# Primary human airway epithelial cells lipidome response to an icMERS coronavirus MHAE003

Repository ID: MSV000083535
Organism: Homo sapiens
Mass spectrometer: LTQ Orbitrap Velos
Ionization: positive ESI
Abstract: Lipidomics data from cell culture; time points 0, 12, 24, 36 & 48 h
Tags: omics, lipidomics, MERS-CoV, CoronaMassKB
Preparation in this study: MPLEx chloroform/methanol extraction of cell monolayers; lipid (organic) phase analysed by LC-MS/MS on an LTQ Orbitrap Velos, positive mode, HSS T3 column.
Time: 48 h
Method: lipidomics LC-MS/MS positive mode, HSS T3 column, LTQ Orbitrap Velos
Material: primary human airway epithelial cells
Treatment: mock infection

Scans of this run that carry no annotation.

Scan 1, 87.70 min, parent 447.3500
    99.1311 [20]
    141.1653 [77]
    148.9483 [7]
    287.7233 [5]
    289.1740 [100]
    307.2678 [30]
    389.3135 [4]
    429.4955 [31]
    430.4370 [15]
    431.2014 [19]

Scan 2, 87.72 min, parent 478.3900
    337.3964 [24]
    393.3117 [52]
    418.4349 [49]
    419.4903 [33]
    420.2910 [45]
    421.3973 [32]
    433.5102 [22]
    442.5388 [22]
    461.5384 [100]
    462.8089 [21]

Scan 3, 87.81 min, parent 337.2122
    179.1438 [10]
    221.2215 [7]
    235.2312 [11]
    238.2223 [10]
    249.2621 [10]
    252.8500 [8]
    279.2813 [12]
    301.3679 [8]
    319.3351 [100]
    320.2125 [15]

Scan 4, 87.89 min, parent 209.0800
    135.1138 [4]
    137.1795 [3]
    149.1759 [95]
    151.1961 [8]
    152.9262 [4]
    165.1469 [5]
    168.2198 [2]
    181.1889 [5]
    191.1948 [100]
    192.2098 [17]

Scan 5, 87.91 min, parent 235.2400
    113.1319 [5]
    136.1685 [23]
    138.1815 [100]
    139.1593 [4]
    153.1290 [43]
    176.1799 [7]
    178.9276 [18]
    180.0618 [3]
    191.2275 [5]
    193.1346 [80]

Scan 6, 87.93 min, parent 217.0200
    133.0776 [4]
    143.1818 [9]
    147.8557 [4]
    157.0897 [100]
    158.0453 [32]
    160.0986 [11]
    171.0692 [11]
    174.2255 [13]
    199.2139 [100]
    200.1488 [14]

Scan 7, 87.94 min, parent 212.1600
    70.0079 [3]
    113.1298 [46]
    126.1462 [53]
    137.0296 [4]
    138.0802 [10]
    141.0656 [8]
    154.1796 [100]
    156.1558 [3]
    176.0879 [4]
    180.2271 [22]

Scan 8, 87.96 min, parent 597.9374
    466.5122 [13]
    513.2465 [67]
    537.3221 [29]
    538.2505 [43]
    539.4402 [19]
    540.4171 [16]
    561.6875 [19]
    579.6860 [85]
    580.6870 [100]
    581.5642 [64]

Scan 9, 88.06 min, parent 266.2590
    136.0077 [4]
    138.1328 [4]
    170.1917 [5]
    181.0966 [14]
    194.2148 [100]
    195.0688 [15]
    206.1923 [9]
    207.1999 [5]
    223.2603 [5]
    248.2993 [33]

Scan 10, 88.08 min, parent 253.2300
    139.1678 [38]
    140.1842 [32]
    141.1647 [31]
    155.1958 [6]
    178.1867 [28]
    180.2074 [100]
    182.2155 [11]
    195.0422 [22]
    197.0175 [19]
    211.0766 [41]

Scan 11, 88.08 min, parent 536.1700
    149.0449 [41]
    167.0553 [16]
    223.0635 [11]
    281.0511 [53]
    299.0617 [100]
    344.9764 [13]
    359.0280 [16]
    415.0364 [55]
    417.8570 [27]
    476.8701 [56]

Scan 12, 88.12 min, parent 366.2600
    154.1646 [30]
    294.3466 [12]
    303.3563 [9]
    306.3290 [28]
    307.1164 [18]
    308.3111 [20]
    309.2722 [14]
    323.3940 [15]
    324.3466 [14]
    348.3901 [100]

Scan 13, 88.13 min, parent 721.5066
    184.0733 [100]
    185.0771 [7]
    201.7874 [3]
    265.0097 [4]
    341.9925 [2]
    345.1948 [3]
    350.6736 [3]
    516.1263 [3]
    595.3367 [4]
    613.5268 [3]

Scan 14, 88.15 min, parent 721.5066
    184.1765 [36]
    575.5974 [32]
    595.5623 [36]
    597.7121 [30]
    636.3500 [57]
    661.8444 [48]
    662.8037 [27]
    703.0305 [73]
    703.8270 [100]
    704.7435 [75]

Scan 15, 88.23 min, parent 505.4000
    283.2433 [32]
    389.3592 [37]
    417.3448 [34]
    420.1997 [42]
    421.2225 [43]
    446.7152 [35]
    463.3503 [35]
    469.7863 [46]
    488.4537 [63]
    497.1636 [100]

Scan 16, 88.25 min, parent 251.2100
    124.1291 [18]
    139.1217 [15]
    153.2014 [12]
    154.1926 [100]
    179.1596 [19]
    191.1935 [20]
    193.2259 [8]
    194.2265 [32]
    233.2422 [31]
    234.2362 [21]

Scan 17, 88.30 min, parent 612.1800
    149.0450 [14]
    221.0844 [20]
    239.0950 [14]
    285.0097 [13]
    299.0620 [15]
    301.0583 [11]
    355.0701 [57]
    356.0707 [43]
    357.0675 [100]
    417.0347 [12]

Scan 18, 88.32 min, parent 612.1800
    283.2676 [5]
    355.2126 [50]
    356.2335 [32]
    357.2677 [100]
    372.1581 [6]
    527.4441 [7]
    579.3140 [8]
    593.8330 [10]
    594.9965 [20]
    595.8483 [8]

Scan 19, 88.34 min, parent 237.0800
    116.9681 [35]
    134.9787 [4]
    152.9892 [1]
    195.0362 [100]
    237.0832 [12]

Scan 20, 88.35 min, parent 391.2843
    149.0748 [95]
    167.0503 [22]
    251.2289 [1]
    259.7104 [1]
    261.1003 [19]
    261.8252 [1]
    279.2849 [100]
    331.4022 [1]
    334.3717 [1]

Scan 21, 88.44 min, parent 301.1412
    171.1375 [14]
    186.1949 [8]
    189.1902 [8]
    201.2500 [14]
    227.2408 [8]
    242.1741 [9]
    245.2693 [8]
    259.2993 [16]
    283.2361 [100]
    284.2921 [26]

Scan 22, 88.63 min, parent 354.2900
    103.1051 [100]
    118.1301 [44]
    119.1513 [1]
    175.0737 [57]
    294.3356 [2]
    296.2996 [2]
    337.3382 [34]

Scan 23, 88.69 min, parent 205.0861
    107.0806 [4]
    121.0684 [5]
    123.0915 [4]
    145.0630 [3]
    146.9718 [19]
    149.1422 [100]
    163.1081 [95]
    164.0510 [19]
    177.9275 [3]
    195.0737 [4]

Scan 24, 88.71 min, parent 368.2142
    268.1709 [7]
    283.2537 [20]
    287.1910 [7]
    305.1936 [9]
    308.3627 [25]
    309.2481 [22]
    310.3118 [20]
    326.3876 [17]
    350.4322 [100]
    351.3563 [42]

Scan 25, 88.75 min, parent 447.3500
    99.0981 [19]
    141.1581 [94]
    289.3092 [100]
    307.3374 [39]
    361.9876 [10]
    387.3460 [14]
    389.4155 [8]
    429.4520 [35]
    430.4888 [13]
    431.3531 [28]

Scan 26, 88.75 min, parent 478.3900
    102.1279 [5]
    107.9667 [4]
    167.9935 [3]
    304.9037 [13]
    322.9146 [30]
    360.8384 [28]
    418.8592 [4]
    419.8521 [100]
    437.8595 [5]
    478.3883 [9]

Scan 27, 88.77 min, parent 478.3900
    337.3718 [13]
    393.2901 [22]
    394.1458 [12]
    418.3011 [24]
    419.1315 [34]
    420.2044 [38]
    421.4575 [12]
    436.5117 [11]
    460.5144 [100]
    461.4563 [65]

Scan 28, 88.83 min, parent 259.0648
    123.1335 [10]
    129.1612 [11]
    157.1687 [8]
    162.1284 [100]
    162.8095 [22]
    200.1512 [21]
    202.1787 [19]
    216.1811 [9]
    218.1737 [13]
    242.2554 [26]

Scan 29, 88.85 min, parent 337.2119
    165.1877 [4]
    208.1422 [4]
    223.2224 [13]
    233.2405 [6]
    247.1884 [4]
    278.3446 [4]
    279.3253 [12]
    295.1548 [13]
    319.3960 [100]
    320.2377 [32]

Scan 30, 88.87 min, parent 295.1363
    178.1815 [14]
    179.1282 [9]
    182.2359 [16]
    183.1547 [12]
    221.1843 [9]
    223.2788 [6]
    239.1680 [12]
    259.2524 [7]
    277.3385 [100]
    278.3261 [41]

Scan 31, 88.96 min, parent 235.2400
    118.1491 [100]
    132.1328 [7]
    136.0890 [2]
    138.1804 [14]
    165.1790 [2]
    177.1372 [3]
    193.0736 [11]
    207.2294 [1]
    217.2196 [9]
    218.2322 [3]

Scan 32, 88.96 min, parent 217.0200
    98.9755 [1]
    111.0442 [1]
    114.0915 [1]
    155.0705 [4]
    157.0970 [1]
    157.9348 [2]
    158.0122 [2]
    158.9476 [5]
    173.0808 [4]
    217.0181 [100]

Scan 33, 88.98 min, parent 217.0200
    115.1337 [5]
    129.1684 [4]
    143.1389 [4]
    155.1498 [17]
    156.1227 [22]
    157.1434 [100]
    158.0244 [37]
    161.2076 [5]
    173.1783 [38]
    176.0113 [16]

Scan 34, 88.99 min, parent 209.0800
    110.1488 [2]
    113.0671 [2]
    149.0760 [82]
    149.9786 [5]
    153.1754 [2]
    167.0997 [38]
    167.9960 [3]
    191.0954 [100]
    191.9638 [12]
    193.0357 [4]

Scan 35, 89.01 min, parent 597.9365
    513.4669 [61]
    525.5302 [15]
    537.8740 [29]
    538.5463 [50]
    539.5801 [38]
    540.5293 [23]
    562.7580 [11]
    579.6664 [52]
    580.6595 [100]
    581.6374 [55]

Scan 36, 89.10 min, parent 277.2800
    133.0865 [1]
    146.1866 [100]
    147.0251 [6]
    193.2378 [3]
    235.2091 [6]

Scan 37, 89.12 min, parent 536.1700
    149.0449 [35]
    167.0553 [14]
    281.0511 [53]
    299.0617 [100]
    344.9760 [11]
    359.0283 [16]
    415.0365 [56]
    417.8570 [25]
    476.8701 [60]
    503.1068 [11]

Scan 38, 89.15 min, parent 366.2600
    95.0859 [35]
    137.9412 [19]
    140.1630 [19]
    154.1200 [100]
    268.2998 [28]
    308.3319 [21]
    314.6938 [21]
    320.3191 [19]
    348.2210 [26]
    348.3190 [19]

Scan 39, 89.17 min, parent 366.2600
    156.1906 [19]
    221.1818 [24]
    279.2764 [37]
    281.3216 [60]
    306.2043 [100]
    307.3835 [45]
    309.3009 [33]
    323.3039 [21]
    331.3623 [51]
    347.7287 [34]

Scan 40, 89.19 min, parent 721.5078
    184.1843 [47]
    575.7023 [23]
    595.6410 [56]
    597.7003 [24]
    636.4075 [43]
    661.7982 [35]
    678.7316 [25]
    703.1249 [54]
    703.8516 [100]
    704.7197 [61]

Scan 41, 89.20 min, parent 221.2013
    99.1271 [5]
    118.1344 [42]
    122.0973 [5]
    137.1344 [10]
    138.1514 [100]
    164.1931 [69]
    179.2051 [12]
    180.2232 [5]
    203.2146 [61]
    204.2004 [21]

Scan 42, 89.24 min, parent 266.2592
    126.1489 [29]
    138.0069 [10]
    170.1949 [22]
    195.2329 [23]
    206.1024 [47]
    207.1553 [40]
    210.1891 [14]
    224.2595 [23]
    248.2789 [100]
    249.2209 [76]

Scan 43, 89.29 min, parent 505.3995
    281.2233 [9]
    283.2547 [10]
    420.3616 [14]
    445.4114 [24]
    446.3976 [11]
    447.4448 [25]
    469.5737 [10]
    470.5139 [10]
    487.5742 [100]
    488.5193 [20]

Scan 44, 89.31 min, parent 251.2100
    124.1629 [16]
    139.1701 [15]
    154.1782 [100]
    179.2204 [19]
    180.2217 [11]
    191.1275 [13]
    193.2192 [14]
    194.1942 [41]
    233.2459 [46]
    234.2063 [24]

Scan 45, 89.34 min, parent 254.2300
    138.1518 [53]
    152.1762 [26]
    153.1695 [11]
    154.1763 [20]
    155.1655 [10]
    156.1956 [11]
    182.2324 [31]
    196.2521 [100]
    211.2048 [7]
    212.1770 [14]

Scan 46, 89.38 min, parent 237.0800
    116.9680 [34]
    134.9786 [4]
    152.9892 [1]
    195.0361 [100]
    237.0831 [12]

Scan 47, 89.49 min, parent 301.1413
    162.1410 [10]
    181.8577 [13]
    217.2448 [15]
    218.2623 [10]
    240.2955 [26]
    241.2604 [11]
    259.2016 [27]
    283.2767 [100]
    284.2066 [12]
    292.9907 [15]

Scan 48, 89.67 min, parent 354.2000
    103.1369 [100]
    118.1516 [40]
    175.1853 [57]
    294.3630 [2]
    318.3717 [2]
    337.3650 [30]

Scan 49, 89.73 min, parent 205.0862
    105.1271 [9]
    123.0874 [12]
    128.9398 [6]
    147.1064 [22]
    149.0794 [98]
    149.9521 [5]
    163.0641 [100]
    164.0706 [15]
    178.1537 [3]
    187.2092 [33]

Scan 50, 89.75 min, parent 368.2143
    103.1295 [18]
    133.1727 [22]
    193.2168 [32]
    283.2157 [57]
    307.3053 [25]
    310.2806 [55]
    311.3358 [28]
    324.2325 [33]
    349.4200 [77]
    351.4255 [100]

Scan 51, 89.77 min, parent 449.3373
    290.0963 [8]
    364.2051 [8]
    389.4474 [21]
    391.3879 [22]
    393.4626 [7]
    413.5066 [11]
    421.4781 [7]
    431.4407 [100]
    432.3479 [22]
    433.3075 [9]

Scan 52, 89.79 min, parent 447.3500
    99.1257 [20]
    141.1308 [79]
    149.0693 [9]
    289.2517 [100]
    307.2706 [42]
    387.2185 [12]
    389.3851 [8]
    429.4613 [31]
    430.4441 [18]
    431.2607 [23]

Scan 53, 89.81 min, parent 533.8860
    445.5168 [10]
    449.3062 [22]
    471.5381 [10]
    473.7001 [29]
    475.4721 [31]
    491.4605 [13]
    498.5941 [13]
    515.6952 [95]
    516.6223 [100]
    517.6293 [34]

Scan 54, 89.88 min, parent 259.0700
    157.0997 [10]
    162.1465 [100]
    199.2186 [52]
    200.0508 [27]
    201.1656 [16]
    203.2546 [12]
    217.2627 [26]
    240.2774 [19]
    241.2172 [88]
    242.2480 [35]

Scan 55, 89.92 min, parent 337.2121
    151.1762 [6]
    179.0665 [10]
    223.2766 [6]
    237.2662 [5]
    252.9492 [9]
    264.8153 [6]
    277.3377 [26]
    279.3271 [15]
    295.3029 [12]
    319.3733 [100]

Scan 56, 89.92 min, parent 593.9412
    282.3155 [31]
    296.3306 [12]
    309.3261 [18]
    310.3105 [100]
    338.3779 [17]
    352.3940 [34]
    360.8398 [13]
    419.8491 [12]
    576.6480 [25]
    577.1313 [12]

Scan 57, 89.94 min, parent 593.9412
    352.6963 [15]
    509.2782 [24]
    533.7802 [39]
    534.7141 [21]
    535.6301 [13]
    536.4957 [21]
    575.7103 [57]
    576.7268 [100]
    577.5554 [39]
    585.4175 [37]

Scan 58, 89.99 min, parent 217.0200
    111.0443 [1]
    114.0912 [1]
    155.0703 [5]
    157.0970 [1]
    157.9344 [3]
    158.0124 [2]
    158.9475 [5]
    173.0810 [3]
    175.9846 [1]
    217.0180 [100]

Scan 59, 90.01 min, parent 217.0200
    155.1960 [17]
    157.2050 [100]
    158.1982 [27]
    161.2102 [9]
    172.0028 [8]
    174.0607 [20]
    176.2115 [16]
    198.1593 [6]
    199.2007 [54]
    200.2255 [18]

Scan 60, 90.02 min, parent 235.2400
    138.1738 [100]
    153.1879 [39]
    175.2121 [36]
    178.2008 [88]
    179.0460 [14]
    192.2315 [12]
    193.1357 [70]
    194.1422 [6]
    207.1398 [6]
    218.2477 [33]

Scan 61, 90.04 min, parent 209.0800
    147.1288 [2]
    149.0322 [83]
    152.1567 [33]
    163.1540 [4]
    164.2151 [2]
    165.2094 [5]
    167.1186 [48]
    168.0178 [8]
    191.1591 [100]
    192.0962 [17]

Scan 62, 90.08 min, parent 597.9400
    512.4936 [31]
    513.4607 [66]
    537.5714 [33]
    538.5131 [27]
    539.5521 [28]
    540.5900 [31]
    562.7806 [32]
    579.7084 [98]
    580.6470 [100]
    581.6339 [90]
